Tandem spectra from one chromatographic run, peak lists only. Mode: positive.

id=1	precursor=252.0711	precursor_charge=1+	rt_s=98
# Product m/z|INTENSITY
64.0597|4
80.9450|17
89.9402|5
98.9555|9
104.1062|5
116.9661|59
126.9507|8
144.9611|100
148.9772|6
187.0078|26
208.9456|5
229.0542|24
//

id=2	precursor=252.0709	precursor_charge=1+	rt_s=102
# Product m/z|INTENSITY
80.9450|6
98.8801|5
98.9555|10
99.9747|5
113.9931|5
116.9660|56
126.9503|6
144.9610|100
187.0077|31
187.9162|5
229.0552|24
//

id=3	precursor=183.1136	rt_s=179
# Product m/z|INTENSITY
56.9426|24
69.0449|39
72.9372|18
90.9477|6
95.0489|5
97.9690|19
113.9640|100
118.9427|5
123.0805|5
131.9744|23
137.0231|7
141.9588|15
159.9698|17
183.1133|56
//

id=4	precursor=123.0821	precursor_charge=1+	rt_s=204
# Product m/z|INTENSITY
67.0551|9
79.0549|3
81.0708|4
95.0502|10
95.0866|9
96.0454|6
105.0708|3
123.0819|100
//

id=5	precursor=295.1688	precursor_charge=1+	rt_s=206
# Product m/z|INTENSITY
86.0976|12
91.0553|19
119.0505|10
132.1033|4
136.0773|100
295.1678|6
//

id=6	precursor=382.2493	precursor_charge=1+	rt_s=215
# Product m/z|INTENSITY
86.0975|36
95.0616|7
102.9266|5
110.0725|100
128.1095|5
173.1305|21
178.1358|27
182.0831|6
201.1245|6
223.1580|25
251.1527|32
382.2494|13
//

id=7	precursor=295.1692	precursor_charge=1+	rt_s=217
# Product m/z|INTENSITY
91.0552|18
119.0505|15
136.0772|100
295.1682|8
//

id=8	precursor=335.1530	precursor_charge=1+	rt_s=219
# Product m/z|INTENSITY
67.0550|4
68.9978|6
105.0710|5
107.0503|5
123.0454|100
129.0712|5
137.0609|13
149.0613|29
160.0531|6
161.0616|5
163.0773|18
175.0775|81
189.0932|7
193.0874|5
299.1305|40
//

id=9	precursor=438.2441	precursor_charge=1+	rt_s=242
# Product m/z|INTENSITY
72.0816|24
91.0553|6
119.0505|19
147.0457|100
203.1200|4
204.1042|51
274.1929|5
275.1783|6
292.2048|24
438.2435|39
//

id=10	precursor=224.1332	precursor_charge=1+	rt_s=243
# Product m/z|INTENSITY
58.0666|14
60.0822|10
77.0401|3
79.0559|23
91.0562|16
93.0719|68
95.0510|5
105.0470|3
113.9663|3
119.0516|9
121.0673|27
141.9612|3
155.9780|4
159.9723|4
165.0581|38
224.1327|100
//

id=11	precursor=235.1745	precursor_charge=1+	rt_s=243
# Product m/z|INTENSITY
55.0556|5
58.0665|5
67.0556|6
69.0713|4
73.0664|4
79.0559|6
81.0716|7
86.0981|100
91.0560|5
93.0718|11
95.0874|6
105.0720|7
107.0878|17
119.0881|15
121.1036|11
133.1038|8
135.1196|12
175.1516|9
191.1466|5
217.1631|5
//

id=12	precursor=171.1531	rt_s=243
# Product m/z|INTENSITY
55.0556|32
67.0558|5
71.9305|5
72.0459|100
79.0557|4
83.0873|29
89.0728|87
89.9419|13
93.0718|4
98.1064|4
107.0878|6
107.9529|11
111.0462|8
111.0827|14
125.0985|9
130.9693|23
148.9802|27
153.0939|9
171.1527|99
//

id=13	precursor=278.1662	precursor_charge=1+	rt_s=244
# Product m/z|INTENSITY
55.0559|14
57.0351|17
69.0716|18
73.0665|4
79.0564|11
81.0719|11
85.0301|6
97.0673|100
99.0832|4
101.0621|11
103.0673|5
105.0722|4
109.0674|6
115.0783|90
123.0836|10
125.0628|24
143.0738|6
165.0953|12
169.0903|9
222.1710|5
243.1279|14
//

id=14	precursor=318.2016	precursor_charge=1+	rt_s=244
# Product m/z|INTENSITY
69.0717|12
86.0986|100
121.0677|6
123.0473|11
146.0633|13
188.0755|33
205.1025|37
//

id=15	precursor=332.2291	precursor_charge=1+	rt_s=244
# Product m/z|INTENSITY
60.0462|17
69.0716|7
70.0669|5
86.0986|90
87.0575|11
121.1041|8
128.1101|10
132.1052|9
139.1152|6
149.0632|4
173.1328|100
201.1284|40
203.1333|9
219.1387|6
259.1960|11
//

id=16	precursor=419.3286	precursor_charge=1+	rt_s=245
# Product m/z|INTENSITY
57.0718|56
70.0674|7
71.0877|100
85.1037|51
86.0989|6
120.0841|7
149.0280|95
179.0036|10
197.0138|6
221.0142|5
258.1935|7
275.2203|7
276.2040|11
339.2380|10
//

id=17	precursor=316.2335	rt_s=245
# Product m/z|INTENSITY
69.0722|7
86.0990|100
132.1062|8
157.1383|42
185.1340|35
203.1453|6
//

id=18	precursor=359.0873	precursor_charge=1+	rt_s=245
# Product m/z|INTENSITY
68.9993|6
81.0359|11
81.0725|5
84.0834|5
86.0990|36
91.0572|5
102.0496|7
107.0525|7
109.0316|11
121.0321|9
123.0478|8
130.0454|12
135.0481|7
136.0560|12
137.0279|7
137.0635|11
139.0439|5
147.0488|21
148.0564|55
149.0643|22
165.0233|37
193.0191|49
195.0347|10
200.1457|25
205.0193|13
228.1409|7
329.0751|32
359.0863|100
//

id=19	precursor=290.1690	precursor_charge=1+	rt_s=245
# Product m/z|INTENSITY
59.0514|4
60.0464|9
79.0566|4
81.0723|18
97.0678|5
99.0832|5
101.0628|26
109.0682|40
111.0477|28
121.1048|21
123.0842|28
123.1207|9
127.0793|33
139.1158|26
149.1007|7
157.1264|5
167.1115|19
169.0910|100
185.1228|16
227.1349|45
255.1313|7
273.1414|32
290.1676|18
//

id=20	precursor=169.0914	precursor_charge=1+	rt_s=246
# Product m/z|INTENSITY
69.0358|17
79.0567|11
81.0723|51
85.0672|6
95.0882|5
99.0835|10
109.0682|100
111.0474|65
123.0843|54
127.0793|28
151.0797|12
169.0914|22
//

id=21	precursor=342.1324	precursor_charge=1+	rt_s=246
# Product m/z|INTENSITY
67.0564|11
70.0672|28
86.0989|6
91.0570|10
107.0525|15
109.0317|33
111.0475|9
111.0840|10
119.0889|7
133.1051|13
135.1212|7
143.0894|7
161.1010|19
163.1166|13
171.0855|10
173.1013|8
181.1272|8
189.0969|24
191.1124|13
207.1069|27
209.1229|28
225.1189|100
227.1346|21
229.1616|14
242.1467|8
289.0845|8
306.1097|7
307.0940|79
//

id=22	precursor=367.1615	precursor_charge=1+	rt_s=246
# Product m/z|INTENSITY
84.0833|100
221.0510|5
238.0780|13
321.1533|9
349.1494|7
367.1594|20
//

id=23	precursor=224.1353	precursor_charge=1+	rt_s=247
# Product m/z|INTENSITY
58.0671|17
60.0828|9
79.0567|23
91.0569|20
93.0728|69
95.0521|5
105.0480|3
113.9670|4
119.0526|8
121.0686|22
141.9630|3
155.9793|4
165.0598|45
200.9790|3
224.1350|100
//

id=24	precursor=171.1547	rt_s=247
# Product m/z|INTENSITY
55.0562|27
69.0722|8
72.0466|87
79.0567|5
83.0880|31
89.0736|93
89.9427|22
93.0727|9
107.0889|6
107.9538|8
111.0473|7
111.0837|19
125.0999|11
130.9704|17
148.9816|29
171.1544|100
//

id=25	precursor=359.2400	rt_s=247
# Product m/z|INTENSITY
81.0357|14
81.0723|9
86.0990|100
87.0578|10
107.0525|11
109.0319|16
119.0524|9
121.0319|13
123.0476|12
130.0454|17
136.0558|16
137.0271|10
137.0639|14
141.1066|11
147.0482|20
148.0563|78
149.0279|11
149.0642|42
155.1228|19
165.0232|55
167.0753|10
183.1182|14
193.0187|62
195.0349|17
200.1453|73
205.0193|13
228.1411|33
329.0754|27
//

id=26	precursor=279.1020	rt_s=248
# Product m/z|INTENSITY
86.0990|52
103.0574|4
120.0845|100
149.0278|12
166.0911|5
201.0523|6
219.0635|8
279.1015|20
//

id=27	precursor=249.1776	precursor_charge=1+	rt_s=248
# Product m/z|INTENSITY
55.0197|16
55.0562|24
67.0564|54
69.0719|9
71.0515|30
79.0566|30
81.0723|85
83.0516|40
83.0880|16
85.0674|14
91.0569|11
93.0727|46
95.0884|44
97.0679|52
97.1039|9
107.0888|32
109.1046|8
121.1048|12
125.0998|8
131.0897|11
133.1051|11
135.1210|29
149.1371|31
159.1217|22
167.1481|49
177.1325|24
195.1440|100
213.1548|85
//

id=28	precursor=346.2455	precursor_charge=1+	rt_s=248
# Product m/z|INTENSITY
56.0515|11
74.0623|28
84.0471|4
86.0629|6
86.0990|74
101.0739|22
125.8748|4
142.1272|9
143.1223|10
162.2110|5
187.1499|100
215.1457|42
216.0908|5
245.1951|5
284.1380|5
293.2802|4
342.9016|5
//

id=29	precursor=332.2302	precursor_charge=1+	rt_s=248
# Product m/z|INTENSITY
60.0464|22
81.0723|5
86.0990|84
87.0579|18
121.1050|4
128.1107|11
132.1062|7
139.1162|5
173.1336|100
201.1295|42
203.1348|6
259.1979|8
//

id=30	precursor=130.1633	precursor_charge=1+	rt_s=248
# Product m/z|INTENSITY
57.0718|8
71.9314|4
72.9394|2
74.0258|15
74.0987|10
84.0468|3
84.0830|5
85.0675|3
87.0067|11
88.1147|46
89.9427|4
107.9540|2
113.9674|5
130.1630|100
//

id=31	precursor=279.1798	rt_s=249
# Product m/z|INTENSITY
86.0989|98
92.0521|6
97.0677|10
98.0711|10
103.0571|6
108.0479|8
115.0789|10
116.0823|5
120.0844|99
124.0907|11
149.0279|100
156.0159|5
166.0911|9
173.0563|8
201.0524|60
204.0496|11
219.0634|65
279.1786|13
//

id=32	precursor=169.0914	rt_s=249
# Product m/z|INTENSITY
69.0356|6
79.0565|13
81.0723|49
109.0681|100
111.0474|31
123.0842|39
127.0794|12
151.0798|5
169.0911|15
//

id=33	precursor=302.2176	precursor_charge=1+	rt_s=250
# Product m/z|INTENSITY
86.0990|100
132.1059|11
143.1222|68
171.1180|26
//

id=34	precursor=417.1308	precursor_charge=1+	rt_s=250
# Product m/z|INTENSITY
50.0504|5
58.9889|5
86.0991|51
97.0314|35
111.8445|5
113.0269|36
123.0478|83
125.0272|94
127.0429|5
131.0532|8
139.0431|57
145.8332|6
149.0642|20
151.0437|34
153.0595|9
209.0493|7
240.0756|6
245.0516|10
245.1932|7
251.0617|11
263.0626|100
275.0993|11
277.0793|11
399.1180|76
417.1299|23
//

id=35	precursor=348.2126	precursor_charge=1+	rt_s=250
# Product m/z|INTENSITY
81.0724|29
86.0986|11
88.0783|7
101.0627|25
109.0682|68
111.0476|12
121.1042|12
123.0477|8
123.0843|24
127.0793|12
130.1025|5
147.0700|8
166.0774|14
169.0909|100
187.1025|8
242.1319|24
313.1722|8
331.1850|6
//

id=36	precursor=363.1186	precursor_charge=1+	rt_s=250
# Product m/z|INTENSITY
55.0197|42
72.0830|17
104.0559|11
107.0523|15
111.0473|9
119.0526|13
123.0478|12
135.0482|21
136.0559|10
137.0275|57
139.0430|14
147.0483|25
148.0562|13
149.0644|9
151.0436|9
158.1045|11
163.0431|9
164.0512|29
165.0595|100
182.0627|24
193.0552|9
203.1276|18
204.1302|7
255.0728|21
297.0842|13
299.0994|8
315.0958|19
345.1075|22
//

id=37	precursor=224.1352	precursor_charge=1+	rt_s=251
# Product m/z|INTENSITY
58.0671|12
60.0827|9
79.0565|24
91.0569|19
93.0727|67
95.0520|7
113.9670|4
119.0528|5
121.0684|22
155.9791|4
165.0595|38
200.9773|3
224.1348|100
//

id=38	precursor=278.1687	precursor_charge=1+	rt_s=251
# Product m/z|INTENSITY
55.0561|11
57.0354|18
59.0511|4
69.0720|16
79.0565|7
81.0723|5
95.0884|5
97.0678|94
101.0626|10
107.0522|6
109.0682|10
111.0475|6
115.0789|100
123.0841|8
125.0636|21
143.0747|7
165.0963|5
169.0909|9
197.1229|4
243.1298|12
//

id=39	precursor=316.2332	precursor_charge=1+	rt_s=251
# Product m/z|INTENSITY
86.0990|100
132.1062|6
157.1383|51
185.1342|32
245.1927|4
//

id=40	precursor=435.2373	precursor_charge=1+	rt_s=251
# Product m/z|INTENSITY
55.0561|5
70.0673|24
72.0829|83
87.0578|27
98.0263|5
107.0522|53
116.0741|83
124.0796|5
127.0904|31
141.1065|26
169.1018|24
186.1293|100
193.1027|8
214.1247|76
292.1747|20
320.1700|27
329.1927|17
435.2356|16
//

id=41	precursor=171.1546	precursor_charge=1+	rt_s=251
# Product m/z|INTENSITY
55.0561|35
69.0719|16
72.0465|100
83.0881|42
86.0991|8
89.0736|85
89.9427|18
93.0726|15
97.0674|5
107.0890|16
107.9536|7
111.0470|5
111.0838|57
125.1000|36
125.9650|5
130.9704|17
148.9817|28
153.0961|9
171.1542|89
//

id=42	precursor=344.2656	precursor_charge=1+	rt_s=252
# Product m/z|INTENSITY
69.0720|5
72.0829|54
86.0990|100
185.1704|47
213.1660|25
245.1935|5
//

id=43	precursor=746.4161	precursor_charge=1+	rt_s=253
# Product m/z|INTENSITY
70.0673|6
72.0829|27
84.0467|10
86.0989|100
102.0580|17
132.1057|6
141.0702|7
159.0816|11
185.1703|4
187.0772|21
201.1291|7
300.1646|23
371.2382|5
399.2359|10
//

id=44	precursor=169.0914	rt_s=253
# Product m/z|INTENSITY
69.0356|10
79.0566|16
81.0723|63
95.0883|4
109.0681|100
111.0474|33
123.0842|48
127.0792|11
151.0799|4
169.0908|11
//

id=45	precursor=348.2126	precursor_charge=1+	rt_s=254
# Product m/z|INTENSITY
81.0723|26
82.9268|5
88.0782|6
97.0677|11
99.0467|8
101.0627|17
109.0681|75
111.0468|9
121.1048|7
123.0474|7
123.0843|19
139.0789|6
141.0952|6
169.0911|100
187.1023|6
307.3588|8
313.1742|11
//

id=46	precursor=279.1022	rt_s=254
# Product m/z|INTENSITY
57.0718|3
81.0723|3
97.0678|12
98.0710|5
115.0789|9
116.0821|3
120.0846|3
123.1206|7
125.0634|3
149.0279|63
173.0563|3
189.1179|3
201.0524|23
204.0483|3
206.1230|7
219.0633|35
279.1014|100
//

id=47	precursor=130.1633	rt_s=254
# Product m/z|INTENSITY
57.0718|7
71.9314|3
74.0259|17
74.0986|11
78.0012|3
84.0468|3
84.0833|5
86.0990|2
87.0066|9
88.1147|48
89.9429|2
102.0947|2
103.0574|2
107.9536|3
113.9674|3
130.1630|100
//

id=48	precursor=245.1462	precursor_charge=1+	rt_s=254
# Product m/z|INTENSITY
55.0561|15
63.0335|5
67.0563|11
69.0719|12
72.0829|100
79.0565|21
81.0723|20
83.0516|6
86.0989|43
93.0728|25
95.0882|7
103.8972|5
105.0731|8
107.0527|5
107.0890|5
119.0892|7
121.1048|48
123.0840|5
131.0894|8
135.1204|15
139.1158|18
145.1055|8
146.1219|36
163.1165|17
181.1280|8
185.1217|7
227.1347|13
245.1458|57
//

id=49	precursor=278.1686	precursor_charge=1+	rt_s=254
# Product m/z|INTENSITY
55.0562|18
57.0354|14
59.0511|7
69.0720|21
79.0565|10
81.0723|11
83.0879|6
91.0572|4
95.0884|8
97.0677|100
97.1043|16
101.0628|14
107.0884|5
109.0679|7
111.0476|7
115.0788|87
123.0842|11
125.0635|29
125.0998|11
143.0744|14
165.0956|7
169.0903|5
171.1063|6
189.1179|30
215.1340|8
243.1304|10
//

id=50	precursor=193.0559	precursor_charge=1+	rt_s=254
# Product m/z|INTENSITY
105.0728|3
122.0399|3
125.0765|1
133.0326|35
137.0639|9
149.0639|3
150.0358|2
165.0604|3
168.0573|1
178.0314|21
193.0554|100
//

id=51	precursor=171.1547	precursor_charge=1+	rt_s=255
# Product m/z|INTENSITY
55.0561|49
69.0720|28
71.9314|4
72.0466|95
79.0567|9
81.0720|5
83.0880|53
89.0736|80
89.9426|17
91.0570|4
93.0727|24
97.0677|4
107.0887|22
107.9537|6
111.0476|6
111.0838|79
125.1000|47
130.9704|13
148.9818|32
153.0954|9
171.1543|100
//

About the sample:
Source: Mus musculus
Acquired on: Q Exactive
Project: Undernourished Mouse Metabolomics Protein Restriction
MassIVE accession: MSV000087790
